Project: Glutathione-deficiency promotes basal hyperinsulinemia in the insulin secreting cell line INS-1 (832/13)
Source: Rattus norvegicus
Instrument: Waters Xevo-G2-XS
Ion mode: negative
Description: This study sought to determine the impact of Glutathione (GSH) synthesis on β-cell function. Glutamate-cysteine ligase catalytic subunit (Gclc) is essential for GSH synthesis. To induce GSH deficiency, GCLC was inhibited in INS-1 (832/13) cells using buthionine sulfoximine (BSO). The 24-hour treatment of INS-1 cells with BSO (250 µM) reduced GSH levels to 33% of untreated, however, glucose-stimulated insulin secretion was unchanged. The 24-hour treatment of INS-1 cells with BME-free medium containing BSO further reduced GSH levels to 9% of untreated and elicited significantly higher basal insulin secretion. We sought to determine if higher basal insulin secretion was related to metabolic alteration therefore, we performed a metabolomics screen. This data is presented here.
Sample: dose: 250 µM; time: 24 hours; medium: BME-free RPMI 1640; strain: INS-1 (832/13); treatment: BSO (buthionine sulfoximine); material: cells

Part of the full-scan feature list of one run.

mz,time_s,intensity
450.922,262,2.1e6
156.990,262,1.9e6
646.875,262,1.1e6
254.967,262,9.9e5
548.898,262,9.2e5
338.928,262,8.7e5
436.906,262,6.1e5
632.860,262,3.9e5
744.854,262,3.8e5
534.883,262,2.7e5
142.973,262,2.7e5
730.838,262,1.9e5
842.834,262,1.6e5
240.952,262,1.5e5
828.817,262,1.1e5
451.135,262,1.0e5
324.912,262,9.5e4
148.043,264,4.8e5
246.020,264,2.9e5
335.049,265,4.7e5
317.094,265,1.4e5
134.046,268,1.4e5
367.106,275,7.1e5
366.107,275,1.5e5
271.003,276,1.1e5
451.139,276,1.0e5
124.008,277,2.5e6
288.974,277,1.6e5
126.003,277,1.4e5
79.956,277,1.4e5
125.008,277,8.6e4
383.066,278,1.1e5
156.989,279,8.9e4
279.040,279,3.8e5
271.107,280,1.1e6
214.049,280,1.2e5
116.071,280,1.4e6
335.102,280,2.7e5
343.038,281,2.7e5
218.022,281,1.3e5
278.042,281,1.1e5
399.097,281,9.4e5
437.052,281,1.4e5
180.066,281,2.4e6
360.129,281,3.7e5
179.054,281,1.1e5
221.095,284,4.5e5
383.064,285,1.5e5
215.033,286,1.3e5
367.106,286,2.7e6
366.109,286,6.3e5
259.119,286,2.9e5
326.123,286,1.8e5
307.084,287,1.2e5
308.097,288,1.1e5
295.034,288,1.8e5
128.036,289,2.9e6
279.060,289,1.0e6
388.116,291,3.1e5
513.147,292,3.3e5
530.240,292,1.1e5
475.190,293,7.5e5
237.254,293,5.5e6
238.097,294,4.4e6
239.090,294,3.3e6
238.246,294,1.2e6
240.860,294,8.9e4
237.447,294,1.4e6
239.236,294,5.4e5
240.228,294,1.9e5
241.961,294,9.1e4
757.254,295,1.8e6
757.530,295,8.9e4
498.176,295,3.6e6
499.171,295,2.6e6
497.394,295,1.6e6
1017.338,295,1.5e6
497.685,295,4.2e5
498.503,295,3.4e5
498.791,295,3.3e5
498.686,295,2.3e5
1099.341,295,1.3e5
497.795,295,8.5e4
497.177,296,6.1e6
305.078,296,1.7e6
579.176,296,1.1e6
661.181,296,8.8e5
839.259,296,5.7e5
921.261,296,2.8e5
1003.267,296,1.2e5
259.073,296,8.5e4
319.096,296,5.3e6
401.097,296,1.3e6
743.183,296,5.8e5
319.421,296,1.3e5
483.100,296,1.6e6
565.105,296,1.5e6
647.108,296,8.5e5
729.112,296,5.9e5
811.116,297,4.5e5
893.120,297,3.2e5
975.124,297,1.5e5
358.995,297,9.5e4
440.997,298,1.2e5
373.011,299,1.3e6
291.007,299,9.2e5
209.004,299,1.7e5
1053.001,299,1.6e5
374.013,300,8.5e4
455.013,302,1.5e6
1135.004,302,1.2e5
223.020,303,1.6e6
701.024,303,3.0e6
537.018,303,2.3e6
783.028,303,1.4e6
851.015,303,1.4e5
933.019,303,1.3e5
456.015,303,1.1e5
701.290,303,1.0e5
1015.021,303,1.0e5
619.273,303,9.5e4
619.019,304,2.6e6
687.006,304,3.7e5
605.003,304,3.1e5
522.999,304,2.2e5
769.011,304,2.0e5
784.031,306,1.9e5
469.528,307,9.7e4
389.030,307,1.0e5
305.024,308,5.8e6
1149.020,308,3.4e5
387.386,308,1.7e5
469.426,308,1.7e5
551.034,308,1.0e7
715.042,308,1.0e7
469.031,308,8.4e6
387.028,308,8.1e6
797.046,308,6.7e6
633.291,308,6.2e5
551.270,308,6.0e5
715.310,308,5.8e5
469.248,308,4.3e5
551.573,308,1.4e5
865.031,308,9.2e5
947.037,308,8.0e5
1112.046,308,9.8e4
552.035,309,1.2e6
881.052,309,1.7e5
948.039,310,1.5e5
961.052,310,4.0e6
798.047,310,1.0e6
879.345,310,1.9e5
961.363,310,1.5e5
1045.059,310,1.3e5
1111.042,311,4.3e5
879.048,311,4.3e6
1125.060,311,1.6e6
962.055,311,6.2e5
866.033,311,1.5e5
633.038,312,1.1e7
1043.054,312,2.4e6
1029.040,312,5.8e5
1193.045,312,3.3e5
633.499,312,2.2e5
551.462,312,2.2e5
553.036,312,2.1e5
715.531,312,2.0e5
551.145,312,1.3e5
716.043,313,1.7e6
388.029,313,6.1e5
797.328,313,3.1e5
799.047,313,2.4e5
633.613,313,1.5e5
715.655,313,1.3e5
305.341,313,1.2e5
715.168,313,1.0e5
634.040,313,1.6e6
1067.015,314,4.4e5
985.012,314,4.8e5
903.007,315,5.1e5
970.997,315,1.7e5
141.016,315,2.5e6
821.004,315,4.4e5
739.001,315,3.9e5
656.996,315,2.7e5
888.991,315,1.5e5
574.992,315,1.4e5
806.987,316,1.5e5
724.983,316,1.3e5
127.001,317,2.1e5
237.090,325,2.8e5
259.090,330,5.6e5
118.049,330,3.1e5
200.053,330,1.1e5
245.044,332,1.4e6
196.028,333,1.6e5
124.006,333,1.0e5
286.061,334,2.0e6
367.061,335,1.1e5
172.033,335,9.8e4
